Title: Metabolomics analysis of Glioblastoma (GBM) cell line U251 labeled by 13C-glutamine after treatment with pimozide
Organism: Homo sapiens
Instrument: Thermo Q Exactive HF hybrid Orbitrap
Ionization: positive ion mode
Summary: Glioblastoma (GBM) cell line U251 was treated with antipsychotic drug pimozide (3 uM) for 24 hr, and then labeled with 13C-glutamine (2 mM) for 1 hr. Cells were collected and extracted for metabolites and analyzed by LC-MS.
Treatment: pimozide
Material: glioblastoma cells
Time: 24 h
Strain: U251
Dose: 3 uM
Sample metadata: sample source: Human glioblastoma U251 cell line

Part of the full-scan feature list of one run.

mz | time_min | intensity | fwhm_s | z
517.980 | 6.92 | 5.4e5 | 3 | -
305.069 | 6.92 | 3.4e5 | 2 | -
387.071 | 6.92 | 1.8e5 | 2 | -
449.994 | 6.93 | 9.0e5 | 3 | -
329.993 | 6.93 | 3.3e5 | 2 | -
142.047 | 6.93 | 3.0e5 | 2 | -
102.055 | 6.93 | 8.7e5 | 3 | -
628.013 | 6.93 | 3.2e5 | 1 | -
73.146 | 6.93 | 1.8e5 | 4 | -
478.025 | 6.94 | 9.6e5 | 3 | -
546.013 | 6.94 | 8.5e5 | 2 | -
410.037 | 6.94 | 6.5e5 | 3 | -
695.999 | 6.94 | 3.3e5 | 2 | -
489.118 | 6.94 | 3.2e5 | 2 | -
464.009 | 6.94 | 1.4e6 | 3 | -
421.131 | 6.94 | 1.4e6 | 2 | 1
444.097 | 6.94 | 1.2e6 | 3 | 1
531.997 | 6.94 | 9.6e5 | 3 | -
302.073 | 6.94 | 7.4e5 | 4 | -
484.053 | 6.94 | 6.8e5 | 3 | -
613.997 | 6.94 | 4.4e5 | 2 | -
566.056 | 6.94 | 3.3e5 | 3 | -
378.068 | 6.94 | 5.4e5 | 3 | -
599.983 | 6.94 | 4.3e5 | 2 | -
560.027 | 6.94 | 4.2e5 | 2 | -
580.071 | 6.94 | 3.8e5 | 1 | -
123.002 | 6.94 | 1.9e5 | 3 | -
62.857 | 6.94 | 1.8e5 | 3 | -
498.069 | 6.95 | 1.4e6 | 3 | -
512.084 | 6.95 | 9.4e5 | 4 | -
364.052 | 6.95 | 7.7e5 | 3 | -
228.955 | 6.95 | 5.9e5 | 14 | -
64.857 | 6.95 | 5.5e5 | 3 | -
445.931 | 6.95 | 3.2e5 | 1 | -
221.018 | 6.95 | 8.6e5 | 3 | -
66.774 | 6.95 | 2.7e5 | 3 | -
67.191 | 6.95 | 1.9e5 | 2 | -
350.083 | 6.95 | 5.2e5 | 3 | -
730.890 | 6.95 | 3.4e5 | 2 | -
263.073 | 6.95 | 2.7e5 | 2 | -
363.097 | 6.95 | 1.5e6 | 4 | 1
260.114 | 6.95 | 6.5e5 | 3 | -
64.855 | 6.95 | 3.0e5 | 4 | -
298.064 | 6.96 | 4.9e5 | 3 | -
705.950 | 6.96 | 3.5e5 | 1 | -
499.072 | 6.96 | 1.8e5 | 2 | -
459.948 | 6.96 | 8.7e5 | 14 | -
430.912 | 6.96 | 6.2e5 | 14 | -
216.922 | 6.96 | 3.0e5 | 2 | -
362.925 | 6.96 | 1.5e6 | 15 | -
66.772 | 6.96 | 2.2e5 | 4 | -
615.940 | 6.96 | 5.3e5 | 3 | -
574.938 | 6.96 | 4.0e5 | 2 | -
498.899 | 6.96 | 3.1e5 | 2 | -
537.194 | 6.97 | 8.1e5 | 2 | -
800.969 | 6.97 | 3.7e5 | 1 | -
82.026 | 6.97 | 2.9e5 | 6 | -
148.034 | 6.97 | 1.2e6 | 3 | -
840.922 | 6.97 | 7.1e5 | 4 | -
854.936 | 6.97 | 5.2e5 | 3 | -
683.924 | 6.97 | 5.1e5 | 2 | -
580.902 | 6.97 | 4.6e5 | 9 | -
488.977 | 6.97 | 3.7e5 | 1 | -
717.919 | 6.97 | 3.7e5 | 1 | -
244.953 | 6.97 | 3.4e5 | 1 | -
516.964 | 6.97 | 1.8e5 | 2 | -
758.920 | 6.97 | 1.4e6 | 11 | -
772.936 | 6.97 | 1.3e6 | 11 | 1
512.916 | 6.97 | 1.3e6 | 14 | -
744.907 | 6.97 | 8.1e5 | 11 | -
662.905 | 6.97 | 7.6e5 | 13 | -
826.908 | 6.97 | 6.8e5 | 4 | -
663.950 | 6.97 | 6.5e5 | 1 | -
697.941 | 6.97 | 4.5e5 | 2 | -
474.963 | 6.97 | 4.4e5 | 2 | -
731.936 | 6.97 | 4.2e5 | 2 | -
812.892 | 6.97 | 3.9e5 | 1 | -
86.060 | 6.97 | 3.8e5 | 1 | -
87.044 | 6.97 | 3.6e5 | 1 | -
91.980 | 6.97 | 9.5e5 | 18 | -
174.984 | 6.97 | 4.7e5 | 12 | -
130.069 | 6.97 | 3.1e5 | 3 | -
751.911 | 6.98 | 2.9e5 | 2 | -
151.047 | 6.98 | 1.3e6 | 4 | -
724.927 | 6.98 | 4.4e5 | 2 | -
581.948 | 6.98 | 4.3e5 | 2 | -
159.967 | 6.99 | 4.6e5 | 16 | -
173.029 | 6.99 | 1.3e6 | 3 | -
670.958 | 6.99 | 3.3e5 | 1 | -
61.955 | 6.99 | 2.6e5 | 12 | -
92.981 | 6.99 | 4.8e5 | 1 | -
61.957 | 7.00 | 3.7e5 | 8 | -
289.964 | 7.00 | 2.0e5 | 2 | -
415.037 | 7.00 | 1.8e5 | 4 | -
110.027 | 7.00 | 5.0e5 | 2 | -
235.993 | 7.00 | 3.0e5 | 2 | -
153.991 | 7.00 | 1.1e6 | 3 | -
453.159 | 7.00 | 1.0e6 | 3 | -
362.021 | 7.00 | 4.9e5 | 2 | -
176.079 | 7.00 | 3.2e5 | 3 | -
327.014 | 7.00 | 1.8e5 | 3 | -
592.056 | 7.01 | 8.8e5 | 3 | -
197.054 | 7.01 | 4.8e5 | 3 | -
345.043 | 7.01 | 4.5e5 | 1 | -
303.981 | 7.01 | 4.0e5 | 1 | -
78.376 | 7.01 | 2.0e5 | 10 | -
699.994 | 7.01 | 4.4e5 | 2 | -
338.989 | 7.01 | 4.3e5 | 2 | -
521.146 | 7.01 | 3.1e5 | 2 | -
369.124 | 7.01 | 1.5e6 | 2 | -
190.049 | 7.01 | 6.6e5 | 3 | -
660.041 | 7.01 | 6.2e5 | 3 | -
714.011 | 7.01 | 5.9e5 | 3 | -
728.026 | 7.01 | 4.7e5 | 3 | -
617.993 | 7.01 | 4.4e5 | 1 | -
533.129 | 7.01 | 3.7e5 | 1 | -
587.102 | 7.01 | 3.5e5 | 2 | -
607.503 | 7.01 | 3.3e5 | 1 | -
400.018 | 7.01 | 1.3e6 | 3 | -
147.076 | 7.01 | 8.6e5 | 3 | -
151.089 | 7.01 | 7.3e5 | 3 | -
130.050 | 7.01 | 5.0e5 | 2 | -
341.029 | 7.01 | 4.6e5 | 2 | -
175.072 | 7.01 | 4.4e5 | 2 | -
593.487 | 7.01 | 4.3e5 | 2 | -
277.056 | 7.01 | 4.2e5 | 1 | -
505.099 | 7.01 | 3.6e5 | 2 | -
559.492 | 7.01 | 3.5e5 | 2 | -
259.027 | 7.01 | 3.4e5 | 3 | -
437.111 | 7.01 | 1.2e6 | 2 | -
550.010 | 7.01 | 1.2e6 | 3 | -
451.126 | 7.01 | 9.4e5 | 2 | -
468.005 | 7.01 | 5.3e5 | 3 | -
134.063 | 7.01 | 4.9e5 | 2 | -
273.043 | 7.01 | 3.7e5 | 3 | -
552.486 | 7.01 | 2.9e5 | 2 | -
601.116 | 7.01 | 2.7e5 | 2 | -
695.465 | 7.01 | 2.5e5 | 3 | -
263.040 | 7.01 | 1.8e5 | 3 | -
169.058 | 7.02 | 1.5e6 | 3 | -
646.026 | 7.02 | 1.0e6 | 3 | -
632.010 | 7.02 | 8.1e5 | 3 | -
524.069 | 7.02 | 7.3e5 | 2 | -
519.114 | 7.02 | 6.6e5 | 2 | -
294.034 | 7.02 | 3.9e5 | 2 | -
796.013 | 7.02 | 3.8e5 | 2 | -
661.472 | 7.02 | 3.8e5 | 2 | -
669.103 | 7.02 | 3.5e5 | 2 | -
348.005 | 7.02 | 3.2e5 | 3 | -
347.142 | 7.02 | 2.0e5 | 2 | -
198.061 | 7.02 | 3.8e5 | 2 | -
668.481 | 7.02 | 3.7e5 | 3 | -
781.996 | 7.02 | 3.2e5 | 1 | -
429.052 | 7.02 | 3.1e5 | 3 | -
675.486 | 7.03 | 3.3e5 | 3 | -
600.494 | 7.03 | 3.2e5 | 1 | -
702.472 | 7.03 | 3.1e5 | 2 | -
656.942 | 7.03 | 6.6e5 | 5 | -
634.487 | 7.03 | 4.0e5 | 3 | -
627.478 | 7.03 | 3.8e5 | 2 | -
641.494 | 7.03 | 3.7e5 | 1 | -
391.960 | 7.03 | 1.4e6 | 14 | 1
309.957 | 7.03 | 7.5e5 | 13 | -
515.006 | 7.03 | 8.7e5 | 6 | -
664.996 | 7.03 | 4.1e5 | 1 | -
586.478 | 7.03 | 1.8e5 | 3 | -
582.993 | 7.04 | 1.3e6 | 12 | -
670.958 | 7.04 | 4.4e5 | 4 | -
637.965 | 7.04 | 5.4e5 | 8 | -
773.936 | 7.04 | 2.7e5 | 2 | -
256.986 | 7.04 | 9.2e5 | 13 | -
556.965 | 7.04 | 2.3e5 | 4 | -
106.996 | 7.05 | 4.2e5 | 10 | -
731.936 | 7.05 | 3.9e5 | 2 | -
218.138 | 7.05 | 3.5e5 | 1 | -
420.992 | 7.05 | 3.0e5 | 4 | -
711.957 | 7.05 | 2.1e5 | 3 | -
615.940 | 7.05 | 6.3e5 | 4 | -
765.927 | 7.05 | 3.7e5 | 2 | -
310.958 | 7.05 | 2.7e5 | 5 | -
697.941 | 7.05 | 5.8e5 | 4 | -
188.999 | 7.05 | 4.1e5 | 6 | -
272.955 | 7.05 | 3.1e5 | 1 | -
663.951 | 7.05 | 5.7e5 | 4 | -
683.925 | 7.05 | 5.2e5 | 4 | -
527.935 | 7.05 | 4.1e5 | 5 | -
691.936 | 7.05 | 3.8e5 | 3 | -
601.927 | 7.05 | 2.9e5 | 3 | -
648.887 | 7.05 | 2.8e5 | 2 | -
868.954 | 7.05 | 2.0e5 | 5 | -
473.963 | 7.05 | 1.4e6 | 14 | -
337.987 | 7.05 | 1.4e6 | 16 | -
406.977 | 7.05 | 5.5e5 | 10 | -
738.944 | 7.05 | 3.7e5 | 2 | -
366.974 | 7.05 | 3.6e5 | 5 | -
779.945 | 7.05 | 3.0e5 | 1 | -
542.906 | 7.05 | 2.8e5 | 2 | -
623.952 | 7.06 | 6.7e5 | 6 | -
324.974 | 7.06 | 5.1e5 | 7 | -
460.949 | 7.06 | 3.1e5 | 1 | -
